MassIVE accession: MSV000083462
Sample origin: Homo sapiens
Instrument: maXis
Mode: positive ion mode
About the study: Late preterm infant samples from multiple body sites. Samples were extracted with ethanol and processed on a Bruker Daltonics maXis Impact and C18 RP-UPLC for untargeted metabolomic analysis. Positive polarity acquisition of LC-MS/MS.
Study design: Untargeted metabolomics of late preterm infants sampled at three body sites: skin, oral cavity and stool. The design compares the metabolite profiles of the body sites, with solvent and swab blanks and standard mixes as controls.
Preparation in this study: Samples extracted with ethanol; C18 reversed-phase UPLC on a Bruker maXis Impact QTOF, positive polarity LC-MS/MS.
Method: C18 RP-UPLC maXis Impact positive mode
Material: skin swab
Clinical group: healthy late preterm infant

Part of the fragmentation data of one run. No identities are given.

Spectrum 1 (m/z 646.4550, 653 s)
621.4240 / 29
563.3702 / 28
554.3652 / 19
505.3346 / 69
496.3311 / 41
467.8108 / 19
467.3121 / 60
447.2935 / 50
438.7886 / 25
438.2846 / 31
429.2901 / 18
409.7695 / 22
409.2675 / 24
390.2529 / 30
389.2521 / 64
380.7502 / 25
380.2480 / 37
371.2393 / 20
337.1055 / 100
331.2066 / 20
262.1311 / 19
232.1139 / 32
215.1481 / 21
203.0897 / 23
174.0685 / 18
157.1148 / 19
155.0792 / 18
117.0905 / 23

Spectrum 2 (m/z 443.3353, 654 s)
443.3347 / 100
441.3153 / 6

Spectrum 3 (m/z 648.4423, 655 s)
648.4403 / 100
622.4211 / 1
621.4185 / 3
563.3715 / 2
525.3555 / 2
505.3391 / 3
496.3384 / 1
487.3290 / 1
467.3109 / 3
447.2954 / 6
438.7874 / 2
438.2905 / 2
429.2862 / 1
423.1881 / 1
409.7705 / 2
409.2702 / 1
389.2512 / 4
380.2467 / 1
371.2397 / 1
338.1077 / 1
337.1062 / 14
331.2125 / 1
209.0291 / 1
203.0927 / 1
174.0718 / 1
155.0775 / 1
117.0959 / 1
99.0833 / 1

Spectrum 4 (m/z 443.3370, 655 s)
443.3345 / 100
441.3203 / 6

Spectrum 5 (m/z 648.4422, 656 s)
648.4417 / 100
621.4205 / 2
603.3983 / 1
563.3804 / 3
554.3754 / 2
525.3611 / 1
505.3325 / 4
496.3281 / 1
467.3097 / 2
447.2963 / 6
438.2910 / 3
409.2642 / 1
408.2686 / 1
389.2513 / 3
380.2497 / 1
351.2260 / 2
342.2293 / 1
338.1080 / 3
337.1048 / 17
322.2058 / 1
313.2023 / 1
261.1342 / 1
250.0725 / 1
233.1751 / 2
233.1113 / 1
204.0889 / 1
175.1324 / 2
117.0920 / 2

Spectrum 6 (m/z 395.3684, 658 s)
395.3685 / 82
159.1189 / 100

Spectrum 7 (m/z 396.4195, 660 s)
396.4215 / 100
133.1034 / 4

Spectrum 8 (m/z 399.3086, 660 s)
399.3080 / 100
397.4203 / 25
397.2925 / 7
396.4205 / 56
396.3736 / 5
117.9602 / 6

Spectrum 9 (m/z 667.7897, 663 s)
667.7874 / 100
665.9484 / 4
664.4753 / 5
621.4286 / 4
563.3786 / 3
487.3216 / 3
467.3123 / 5
447.3049 / 4
438.2896 / 5
409.2731 / 3
380.2415 / 5
115.0749 / 3

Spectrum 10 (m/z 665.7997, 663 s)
663.4695 / 100
563.3809 / 42
505.3422 / 25
447.2881 / 35
438.2924 / 25
409.2610 / 34
204.0932 / 25
157.1028 / 27

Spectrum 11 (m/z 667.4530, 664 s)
667.4525 / 100
664.4710 / 6
621.4227 / 5
554.3674 / 3
525.3566 / 4
505.3323 / 4
496.3286 / 5
467.8073 / 4
467.3045 / 3
447.2937 / 6
438.2741 / 2
389.2524 / 2
380.2484 / 3
175.1345 / 3

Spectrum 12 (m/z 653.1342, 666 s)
621.4196 / 5
563.3756 / 5
505.3334 / 8
447.2910 / 7
389.2511 / 8
338.1084 / 19
337.1055 / 100
337.0523 / 5
313.1997 / 6
233.1788 / 5
195.1492 / 4
175.1341 / 7
157.1213 / 6
117.0919 / 11
115.0752 / 4
108.0860 / 15
87.0471 / 6

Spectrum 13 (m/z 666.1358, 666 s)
663.4686 / 69
621.4178 / 55
563.3723 / 66
554.3763 / 31
525.8469 / 39
525.3541 / 44
506.3368 / 37
505.3391 / 83
496.3027 / 33
467.8094 / 42
467.3079 / 77
447.3048 / 66
438.7856 / 38
438.2822 / 48
409.2729 / 100
389.2473 / 39
380.7495 / 32
380.2478 / 54
351.2344 / 52
325.1881 / 36
313.2009 / 61
261.1344 / 33
203.0940 / 72
175.1338 / 66
174.0725 / 34
155.0777 / 43
117.0872 / 45

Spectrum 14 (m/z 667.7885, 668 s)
667.7875 / 100
665.9542 / 1
621.4191 / 4
583.8906 / 2
563.3736 / 2
554.3730 / 2
505.3382 / 3
496.8357 / 2
496.3348 / 3
467.3064 / 3
448.2991 / 1
447.2932 / 5
438.2922 / 3
409.7739 / 1
409.2678 / 3
389.2498 / 4
380.2407 / 2
351.2276 / 2
331.2050 / 2
313.1974 / 1
233.1749 / 1
232.1104 / 1
186.1251 / 1
175.1311 / 2
174.0729 / 1
156.0975 / 1
117.0921 / 3
87.0447 / 1

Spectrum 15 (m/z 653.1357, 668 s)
622.4138 / 5
619.3941 / 6
563.3750 / 6
505.3317 / 8
503.3161 / 6
447.2898 / 8
389.2542 / 6
338.1090 / 25
337.1060 / 100
291.2171 / 5
233.1756 / 17
195.1528 / 7
175.1333 / 13
173.1189 / 7
157.1186 / 14
137.1080 / 13
117.0886 / 14
115.0780 / 8
108.0862 / 18
99.0821 / 8
87.0478 / 7

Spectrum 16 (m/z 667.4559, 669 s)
667.4547 / 100
664.4446 / 1
621.4178 / 4
563.3774 / 2
554.3700 / 2
506.3362 / 1
505.3360 / 7
496.3328 / 4
487.3311 / 1
467.8128 / 2
467.3110 / 3
447.2956 / 4
438.2901 / 5
429.2827 / 1
409.7586 / 1
409.2676 / 3
389.2525 / 3
380.7531 / 2
380.2456 / 2
351.2216 / 2
313.1962 / 2
262.1337 / 2
261.1326 / 2
232.1147 / 2
203.0956 / 2
186.1251 / 1
174.0710 / 2
117.0921 / 4

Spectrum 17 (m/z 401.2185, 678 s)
399.3102 / 100
353.6800 / 12
353.1760 / 7
352.6811 / 14
324.6511 / 7
264.0998 / 5
191.1409 / 5
115.9652 / 7

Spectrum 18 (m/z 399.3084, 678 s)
399.3095 / 100
397.2911 / 7
353.1828 / 5
352.6766 / 11
147.1174 / 6
133.9754 / 8
117.9600 / 4

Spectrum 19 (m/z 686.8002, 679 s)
686.8001 / 100
621.4286 / 5
554.3759 / 6
467.3131 / 7
447.2806 / 6
409.2657 / 6
337.1059 / 4
313.1966 / 5
249.0649 / 6
233.1749 / 5
232.1225 / 5

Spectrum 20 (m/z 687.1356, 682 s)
687.1358 / 100
680.4728 / 3
679.4545 / 3
621.4267 / 3
583.3978 / 3
563.3704 / 2
554.3730 / 2
525.3467 / 3
506.3398 / 2
505.3408 / 3
495.3249 / 2
467.8133 / 2
467.3079 / 7
447.2912 / 6
438.7956 / 3
438.2916 / 5
409.2691 / 4
389.2459 / 3
380.2532 / 4
371.2432 / 4
337.1058 / 2
215.1514 / 2
186.1256 / 2
157.1055 / 2
115.0732 / 3
99.0830 / 2

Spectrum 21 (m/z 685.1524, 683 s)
679.4514 / 63
622.4204 / 28
621.4145 / 80
563.3814 / 60
554.8792 / 39
525.3589 / 35
505.3399 / 54
496.8394 / 32
496.3253 / 54
467.3040 / 69
447.2941 / 100
438.7835 / 31
438.2872 / 92
409.7689 / 54
409.2676 / 60
389.2561 / 66
380.7436 / 39
380.2476 / 63
371.2407 / 27
337.1018 / 60
232.1127 / 27
215.1518 / 44
175.1309 / 35
157.1023 / 33
117.0920 / 38

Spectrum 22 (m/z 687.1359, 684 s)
687.1367 / 100
680.4641 / 3
679.4633 / 4
621.4196 / 3
563.3803 / 2
554.8635 / 2
525.3516 / 2
505.3390 / 3
496.8376 / 2
496.3303 / 3
487.3245 / 2
467.7984 / 2
467.3112 / 4
448.2996 / 2
447.2952 / 3
438.7925 / 2
438.2852 / 4
409.7691 / 2
409.2644 / 5
389.2553 / 3
380.7461 / 3
380.2428 / 3
351.2213 / 1
313.2008 / 2
232.1131 / 2
186.1266 / 2
175.1329 / 2
117.0952 / 2

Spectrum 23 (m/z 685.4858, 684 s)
680.4600 / 50
679.4643 / 98
621.4144 / 81
583.3887 / 50
563.3816 / 45
554.3621 / 41
525.8469 / 36
525.3491 / 78
505.3411 / 83
496.3290 / 88
467.8204 / 66
467.3071 / 100
448.2964 / 31
447.2951 / 73
438.7901 / 68
438.2798 / 72
429.2788 / 31
409.7672 / 33
409.2682 / 72
389.2489 / 47
380.2481 / 61
351.2263 / 39
337.1011 / 35
215.1429 / 64
186.1296 / 35
175.0712 / 34
157.1028 / 50
117.0900 / 31

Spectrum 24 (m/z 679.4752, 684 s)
679.4692 / 9
677.4011 / 12
677.1199 / 8
621.4193 / 9
563.3771 / 11
554.3755 / 13
525.8553 / 6
525.3546 / 15
505.3351 / 9
496.3337 / 17
467.8106 / 9
467.3051 / 19
447.2919 / 16
438.2898 / 25
409.2665 / 14
389.2498 / 11
380.2455 / 18
367.1443 / 6
366.1390 / 24
365.1364 / 100
342.2228 / 10
338.1145 / 10
337.1061 / 45
313.1971 / 11
186.1263 / 8
175.1339 / 6
157.1034 / 10
117.0934 / 16

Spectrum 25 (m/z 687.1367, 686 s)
687.1370 / 100
679.4615 / 3
640.4506 / 1
621.4284 / 3
583.3957 / 1
563.3807 / 3
554.8734 / 2
554.3757 / 1
525.8528 / 2
525.3541 / 3
505.3344 / 3
496.3311 / 4
467.3115 / 5
448.3076 / 2
447.2916 / 4
438.2868 / 3
409.2707 / 2
389.2547 / 2
380.7454 / 1
380.2462 / 3
371.2388 / 2
351.7272 / 2
351.2231 / 2
313.1965 / 2
186.1243 / 2
175.1337 / 2
157.1094 / 1
115.0786 / 1

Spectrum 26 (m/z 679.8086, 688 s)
677.4108 / 11
621.4166 / 11
563.3777 / 11
554.3656 / 7
525.3535 / 10
505.3371 / 14
496.8316 / 11
496.3295 / 16
467.8046 / 7
467.3132 / 28
448.2994 / 8
447.2944 / 19
438.7922 / 14
438.2916 / 22
409.7732 / 7
409.2669 / 23
389.2537 / 9
380.7416 / 8
380.2466 / 15
371.2418 / 9
366.1420 / 23
365.1364 / 100
338.1115 / 7
337.1049 / 46
313.1990 / 6
175.1316 / 11
157.1032 / 8
117.0907 / 13

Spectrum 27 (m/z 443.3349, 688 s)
443.3371 / 100
441.3174 / 8
399.2352 / 4
389.1680 / 6
352.6740 / 4
150.0641 / 4

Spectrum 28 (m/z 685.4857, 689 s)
679.4674 / 63
622.4321 / 36
621.4180 / 56
583.3858 / 31
563.3730 / 77
525.8588 / 39
525.3505 / 47
506.3372 / 29
505.3298 / 50
496.8251 / 40
496.3305 / 70
467.8120 / 39
467.3121 / 98
447.2948 / 79
445.2764 / 33
438.7871 / 53
438.2844 / 94
409.7659 / 32
409.2649 / 70
389.2507 / 65
380.2478 / 100
371.2375 / 32
351.2249 / 31
233.1754 / 36
186.1231 / 28
175.1336 / 48
117.0923 / 81
99.0791 / 37

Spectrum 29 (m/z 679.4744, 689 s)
677.4155 / 8
621.4146 / 11
563.3773 / 13
554.3778 / 10
525.8485 / 15
525.3501 / 14
506.3368 / 10
505.3366 / 19
496.8252 / 9
496.3305 / 17
467.8078 / 8
467.3098 / 35
447.2952 / 31
438.7930 / 13
438.2893 / 29
409.7662 / 17
409.2708 / 28
389.2447 / 13
380.2440 / 14
366.1429 / 18
365.1361 / 100
351.7215 / 9
351.2224 / 9
338.1024 / 10
337.1053 / 50
313.2017 / 12
186.1235 / 11
175.1323 / 13

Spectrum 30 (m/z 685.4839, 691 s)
680.4585 / 33
679.4657 / 81
621.4215 / 79
563.3723 / 55
554.3722 / 38
525.8600 / 34
525.3496 / 36
505.3445 / 52
496.8338 / 33
496.3291 / 65
467.8108 / 45
467.3081 / 59
448.2961 / 47
447.2946 / 100
438.7914 / 84
438.2859 / 78
409.7726 / 29
409.2649 / 68
389.2469 / 46
380.7466 / 48
380.2463 / 55
371.2422 / 41
342.2204 / 31
313.2007 / 33
203.0951 / 35
186.1209 / 28
175.1330 / 38
117.0890 / 43
